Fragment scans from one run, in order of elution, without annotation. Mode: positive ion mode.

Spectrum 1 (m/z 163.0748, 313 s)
163.0766 100
105.0312 93
146.1019 18
106.0346 17
104.0442 16
111.0440 15
120.0772 15
91.0579 14

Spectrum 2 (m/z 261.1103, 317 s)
261.1109 100
226.0843 13
163.1156 10
245.0699 10
225.1885 10
227.2155 10
95.0830 10
139.0084 9
149.0601 8
235.7652 8
133.1031 8
124.1209 8
220.1637 8
207.1768 7
167.1105 7
144.1049 7
172.1198 7
243.1908 7

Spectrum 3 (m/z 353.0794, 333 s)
353.0775 100
351.2178 89
121.0625 71
149.0553 63
299.1325 50
236.1622 46
93.0624 45
340.1373 45
325.6562 42
137.1328 41
221.1152 40
154.0621 39
265.1768 39
231.2091 38
105.0320 38
156.0721 38
217.1421 38
289.1879 38

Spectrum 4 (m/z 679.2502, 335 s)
365.1370 100
337.1066 33
366.1392 24
338.1089 14
677.3890 7
184.0722 7
163.0764 5
245.2246 4
339.1054 4
365.1827 4

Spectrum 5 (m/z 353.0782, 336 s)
353.0769 100
261.2212 63
149.1338 42
175.1449 39
243.2125 38
135.1182 36
160.1234 34
351.1772 33
157.1241 32
151.0909 30
100.0820 29
351.2214 28
219.1294 27
238.1762 27
243.2432 27
187.1452 27
161.0983 27
136.1103 26

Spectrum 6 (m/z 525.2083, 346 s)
525.2116 100
261.1101 17
305.1034 13
403.1693 10
409.1228 9
157.0853 8
108.0874 8
337.1066 8
523.3163 7
184.0747 7
522.3508 7
175.1005 6
344.1046 6
369.2880 6
231.1759 6
213.1230 6
125.0906 6
125.0649 5

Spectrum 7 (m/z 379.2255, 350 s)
175.0149 100
379.2299 56
149.0648 39
249.0924 35
323.1640 34
193.0240 33
251.0903 20
127.0770 17
250.0907 16
209.1556 15
361.2456 15
151.0812 15
371.1808 14
94.0622 13
154.9317 13
147.1127 13
233.1899 13
361.9480 13

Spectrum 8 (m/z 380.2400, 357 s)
380.2413 100
170.0408 5
149.0601 5
266.2070 4
191.1751 4
251.2133 4
228.1362 4
146.0659 4
263.2412 4
328.1971 4
179.0921 4
338.1567 4
124.0566 3
245.1507 3
362.2357 3
97.0998 3
105.0646 3
130.0545 3

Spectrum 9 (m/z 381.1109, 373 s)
381.1093 100
363.3188 24
153.0916 22
322.3131 15
280.3061 14
234.1930 13
134.1026 13
121.0638 12
347.2572 12
211.9740 11
307.2700 11
155.1720 11
105.0667 11
249.1949 11
266.2202 11
251.1757 10
343.7249 10
362.3041 10

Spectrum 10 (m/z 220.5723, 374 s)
105.0308 100
209.0680 34
119.0469 21
218.0656 21
200.1305 20
164.0815 20
197.0425 19
215.0160 18
163.0760 17
177.0126 17
179.0009 17
184.1039 17
160.9950 16
165.0737 16
87.0419 16
161.1010 12
197.0148 12
212.9842 12

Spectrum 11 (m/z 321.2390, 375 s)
321.2396 100
303.2359 19
125.1393 10
263.2445 10
162.1268 10
87.0881 9
294.0995 9
319.2339 9
245.0820 9
149.0599 9
107.0872 9
111.1130 9
151.8370 9
304.2211 9
135.1310 8
178.1169 8
114.1296 8
136.9981 8

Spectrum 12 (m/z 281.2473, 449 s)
263.2336 100
95.0845 95
147.1157 93
97.1005 83
245.2265 76
111.1171 68
83.0809 62
179.1788 59
199.1677 56
127.0755 54
183.1422 52
264.2374 52
207.1801 49
125.1349 44
219.2207 42
147.0862 39
196.0596 37
177.1633 36

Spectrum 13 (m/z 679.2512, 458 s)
365.1362 100
337.1046 44
366.1400 16
338.1103 10
677.4691 6
367.1450 5
677.4260 4

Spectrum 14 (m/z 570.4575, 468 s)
570.4544 100
133.0842 39
553.4293 35
554.4319 34
341.7813 19
568.3262 19
533.4002 19
183.1072 18
555.3878 18
539.3994 18
239.1497 17
381.3096 17
321.2336 17
118.0871 16
265.2121 16
566.6356 16
465.3729 16
247.2465 15

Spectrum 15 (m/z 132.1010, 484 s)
86.0943 100
132.1012 59
109.0141 13
111.0194 13
101.0089 11
112.0138 10
121.0265 9
117.9605 9
87.0983 9
128.9595 8

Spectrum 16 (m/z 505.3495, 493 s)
505.3515 100
107.0839 12
199.1369 9
143.1047 9
333.3012 9
125.0957 8
137.1316 8
243.1575 8
169.1232 7
503.3357 6
463.4321 6
109.1002 6
123.1173 5
297.1550 5
425.3336 5
81.0292 5
309.2797 5
99.0437 5

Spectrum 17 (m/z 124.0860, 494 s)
124.0860 100
121.8589 10

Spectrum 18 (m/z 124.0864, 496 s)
124.0854 100
106.0715 11

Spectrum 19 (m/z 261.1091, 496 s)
261.1103 100
167.1054 19
222.7551 19
225.1528 18
173.1751 17
245.2318 16
214.0890 13
137.0956 12
147.0767 11
227.1616 10
243.1320 6
172.1981 2

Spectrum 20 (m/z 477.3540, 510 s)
477.3592 100
109.1001 41
475.3440 22
475.3155 16
115.0766 15
177.8676 15
177.1234 15
419.2286 14
458.5623 14
394.2342 14
123.1151 14
172.0830 14
199.1051 14
233.0804 14
147.0644 14
233.1867 14
163.0697 13
175.0764 13

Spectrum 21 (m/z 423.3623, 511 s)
180.9894 100
423.3639 95
205.1922 60
217.1968 58
141.0928 53
95.0842 50
135.1165 46
213.1620 43
175.1490 43
123.1125 42
339.2692 42
133.0993 41
109.0998 41
161.1338 41
162.9759 40
177.1622 39
187.1438 39
119.0837 37

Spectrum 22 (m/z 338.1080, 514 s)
338.1076 100
321.3173 9
149.1297 6
114.0903 5
303.3100 5
322.3260 4
300.3022 4
115.0958 4
336.2591 4
110.1074 4
135.1160 3
256.1075 3
191.1887 3
122.9012 3
273.0645 3
295.1812 3
100.0730 3
126.0996 3

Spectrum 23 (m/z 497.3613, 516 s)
497.3647 100
495.3104 78
337.1015 26
167.1465 20
249.1443 19
456.3481 19
251.1001 17
199.1111 17
399.2554 16
97.0959 16
258.1032 16
181.0849 15
95.0501 15
395.7401 14
166.0955 14
115.1067 14
355.2969 14
360.2487 13

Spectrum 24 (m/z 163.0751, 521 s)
163.0763 100
105.0314 99
114.9530 32
106.0367 30
125.0438 29
136.0941 28
135.0941 21
147.0862 21
148.0860 14

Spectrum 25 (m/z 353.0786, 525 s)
351.2083 100
225.1286 92
214.1149 79
235.0695 74
217.1125 73
334.1656 73
353.0817 73
175.1528 70
334.3031 70
337.2322 70
335.3149 69
313.2990 65
113.1295 64
213.1125 58
158.9609 57
217.0744 50
179.1452 49
200.1753 49

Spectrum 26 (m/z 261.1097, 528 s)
261.1117 100
85.0962 11
139.0973 11
173.0780 10
227.1611 10
115.9012 10
217.1301 10
244.1617 10
209.1468 9
238.8300 9
191.1447 9
167.0948 9
207.1336 8
151.1129 8
252.8382 8
245.1443 7
228.1781 6
90.9004 1

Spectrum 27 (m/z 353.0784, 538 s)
351.2174 100
353.0740 43
311.9808 35
163.1306 34
335.2201 34
335.2819 34
351.1418 34
151.0957 32
293.1321 31
100.1197 30
80.9504 30
175.1448 28
141.1609 26
121.0701 24
333.2047 24
140.1519 23
226.9515 23
338.2476 23

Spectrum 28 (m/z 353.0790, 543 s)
351.2137 100
353.0760 46
151.1008 28
292.1191 26
247.1310 25
115.1108 23
286.0122 23
329.8665 23
254.2216 22
226.9548 20
133.0824 20
351.2614 19
183.0992 19
152.1099 18
273.1402 18
334.3003 18
290.2061 18
272.1424 17

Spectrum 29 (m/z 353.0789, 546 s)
351.2188 100
191.1091 64
351.1757 61
160.0329 58
151.0981 53
125.0638 49
223.1289 46
351.2909 42
201.1666 41
242.1348 40
353.0751 40
334.2981 38
263.9383 35
233.1171 34
231.1425 33
322.2285 32
351.1199 32
315.2233 30

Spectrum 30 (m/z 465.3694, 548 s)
465.3712 100
449.3845 34
240.1497 23
405.6951 23
396.2141 22
283.1415 21
366.1370 19
154.0816 19
421.4113 19
167.0460 18
373.3936 18
151.1080 16
408.3781 16
201.0537 15
235.1091 15
236.9537 15
285.1620 15
411.6787 15

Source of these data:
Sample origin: Homo sapiens
Instrument: maXis
Preparation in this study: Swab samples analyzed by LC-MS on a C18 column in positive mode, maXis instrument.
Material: skin swab, ear
Method: C18 column, positive mode, maXis
Study: Surferbiome London
Accession: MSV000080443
